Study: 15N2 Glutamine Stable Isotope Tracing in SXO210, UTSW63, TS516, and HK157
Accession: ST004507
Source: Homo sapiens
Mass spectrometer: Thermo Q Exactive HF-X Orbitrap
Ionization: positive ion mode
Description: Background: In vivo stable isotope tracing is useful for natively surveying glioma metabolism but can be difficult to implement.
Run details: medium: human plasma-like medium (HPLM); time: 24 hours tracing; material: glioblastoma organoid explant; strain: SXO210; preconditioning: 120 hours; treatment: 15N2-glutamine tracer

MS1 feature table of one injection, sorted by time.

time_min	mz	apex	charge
6.67	140.002	1.2e6	1
6.67	250.050	8.5e5	-
6.67	194.117	8.5e5	1
6.67	125.071	3.0e5	-
6.67	126.102	2.9e5	-
6.67	117.068	2.7e5	-
6.67	271.143	2.6e5	-
6.67	154.005	2.3e5	-
6.67	230.185	2.3e5	-
6.67	164.128	1.7e5	-
6.67	184.144	1.4e5	-
6.67	200.996	1.3e5	-
6.67	114.073	1.3e5	-
6.67	219.018	1.1e5	-
6.67	228.195	1.1e5	-
6.67	252.170	9.2e4	-
6.67	163.968	9.1e4	-
6.67	176.008	8.9e4	-
6.67	109.076	8.5e4	-
6.67	200.894	8.4e4	-
6.67	176.875	8.1e4	-
6.67	148.097	8.1e4	-
6.67	152.057	8.0e4	-
6.67	94.065	7.5e4	-
6.67	146.081	7.3e4	-
6.67	115.087	7.3e4	-
6.67	354.284	7.1e4	-
6.67	125.107	6.8e4	-
6.67	114.055	6.7e4	-
6.67	327.157	6.6e4	-
6.67	431.084	6.4e4	-
6.67	272.160	6.3e4	-
6.67	427.223	6.1e4	-
6.67	169.133	5.9e4	-
6.67	117.102	5.8e4	-
6.67	284.098	5.5e4	-
6.67	214.115	5.5e4	-
6.67	110.071	5.5e4	-
6.67	196.004	5.3e4	-
6.67	119.083	5.3e4	-
6.67	318.023	5.2e4	-
6.67	226.179	5.1e4	-
6.67	335.105	4.6e4	-
6.67	200.027	4.4e4	-
6.69	104.071	6.2e5	-
6.69	208.990	5.2e5	-
6.69	332.330	2.4e5	-
6.69	241.154	2.1e5	-
6.69	132.102	2.1e5	-
6.69	94.930	1.8e5	-
6.69	102.055	1.2e5	-
6.69	270.147	9.8e4	-
6.69	136.940	7.4e4	-
6.69	95.086	5.3e4	-
6.69	112.076	5.3e4	-
6.71	101.071	1.8e5	-
6.71	157.097	1.1e5	-
6.71	183.061	9.5e4	-
6.71	427.911	8.0e4	-
6.71	458.347	7.4e4	-
6.71	155.081	7.2e4	-
6.71	98.975	6.6e4	-
6.71	237.978	6.0e4	-
6.71	119.126	5.7e4	-
6.71	131.081	5.5e4	-
6.71	97.991	4.5e4	-
6.79	203.139	8.2e5	1
6.79	112.087	6.9e5	-
6.79	164.091	4.7e5	-
6.79	299.043	2.4e5	-
6.79	212.101	1.1e5	-
6.79	137.046	9.6e4	-
6.79	70.066	9.4e4	-
6.79	298.154	8.8e4	-
6.79	181.034	8.4e4	-
6.79	414.320	6.2e4	-
6.79	211.969	5.0e4	-
6.81	261.088	6.8e5	1
6.81	277.061	2.9e5	-
6.81	87.055	6.2e4	-
6.81	118.066	4.5e4	-
6.82	144.982	1.2e6	-
6.82	144.927	1.2e6	-
6.82	171.113	1.0e6	-
6.82	90.091	9.4e5	-
6.82	124.087	8.6e5	-
6.82	97.076	5.2e5	-
6.82	106.086	3.6e5	-
6.82	146.980	3.5e5	-
6.82	297.158	2.3e5	-
6.82	199.001	2.3e5	-
6.82	283.069	2.2e5	-
6.82	81.045	1.3e5	-
6.82	113.071	9.8e4	-
6.82	266.865	8.9e4	-
6.82	143.082	5.2e4	-
6.84	178.107	2.4e5	-
6.84	295.102	2.3e5	-
6.84	186.123	1.8e5	-
6.84	385.153	1.5e5	-
6.84	278.954	1.5e5	-
6.84	229.154	1.1e5	-
6.84	151.116	1.1e5	-
6.84	355.069	1.1e5	-
6.84	297.082	9.2e4	-
6.84	318.079	6.1e4	-
6.84	323.062	4.7e4	-
6.86	373.097	6.8e4	-
6.88	162.150	1.7e6	-
6.88	165.051	1.5e6	-
6.88	86.096	1.1e6	-
6.88	79.990	8.4e5	-
6.90	162.106	1.4e6	-
6.90	164.119	1.0e6	-
6.90	163.109	9.9e5	-
6.90	120.102	2.8e5	-
6.90	130.109	2.3e5	-
6.90	161.546	2.2e5	-
6.92	162.094	8.7e5	-
6.92	162.123	8.7e5	-
6.92	161.570	3.3e5	-
6.96	222.005	5.0e5	-
6.96	199.039	4.3e5	-
6.96	262.981	3.7e5	-
6.96	162.657	3.4e5	-
6.96	250.891	2.1e5	-
6.96	260.906	1.8e5	-
6.98	225.208	1.1e6	-
6.98	184.094	1.1e6	-
6.98	140.002	1.0e6	-
6.98	160.902	8.2e5	-
6.98	200.068	5.8e5	-
6.98	154.005	4.6e5	-
6.98	221.084	4.6e5	-
6.98	446.119	4.6e5	-
6.98	77.799	2.5e5	-
6.98	447.115	2.1e5	-
7.00	222.054	6.7e5	-
7.00	105.104	6.5e5	-
7.00	85.028	5.2e5	-
7.00	300.468	3.6e5	-
7.00	182.032	3.5e5	-
7.00	91.054	3.5e5	-
7.00	223.063	2.7e5	-
7.00	183.084	2.4e5	-
7.00	77.788	1.9e5	-
7.00	77.856	1.7e5	-
7.04	162.129	9.8e5	-
7.04	165.054	5.4e5	-
7.04	136.075	4.3e5	-
7.04	162.122	4.0e5	-
7.04	106.086	2.9e5	-
7.07	104.112	1.4e6	-
7.07	225.211	5.9e5	-
7.07	297.081	1.1e5	-
7.09	104.101	1.7e6	-
7.09	104.114	1.3e6	-
7.09	104.116	1.0e6	-
7.09	104.116	9.1e5	-
7.15	225.208	4.7e5	-
7.15	118.123	3.0e5	-
7.19	105.104	1.0e6	-
7.19	124.087	7.6e5	-
7.19	106.111	7.1e5	-
7.19	204.122	5.4e5	-
7.19	247.165	4.6e5	1
7.19	103.828	3.8e5	-
7.19	104.387	3.2e5	-
7.19	106.114	2.3e5	-
7.19	149.128	1.8e5	-
7.19	166.097	1.7e5	-
7.19	100.112	1.3e5	-
7.19	103.816	1.0e5	-
7.19	98.060	8.3e4	-
7.21	74.096	1.1e6	-
7.21	79.990	5.4e5	-
7.21	78.956	3.4e5	-
7.21	105.042	2.9e5	-
7.21	101.071	1.7e5	-
7.21	162.075	1.3e5	-
7.21	354.283	7.9e4	-
7.23	104.071	1.6e6	-
7.23	114.073	1.3e5	-
7.23	311.133	8.8e4	-
7.23	244.932	7.9e4	-
7.23	228.232	5.6e4	-
7.25	104.071	5.8e5	-
7.25	248.058	1.9e5	-
7.25	373.097	1.0e5	-
7.25	403.179	9.5e4	-
7.27	86.096	1.0e6	-
7.27	124.087	9.8e5	-
7.27	104.102	8.6e5	-
7.27	304.298	6.1e5	-
7.27	332.330	4.0e5	-
7.27	102.055	2.4e5	-
7.27	100.076	1.2e5	-
7.27	328.160	1.1e5	-
7.27	77.856	4.7e4	-
7.27	241.048	4.4e4	-
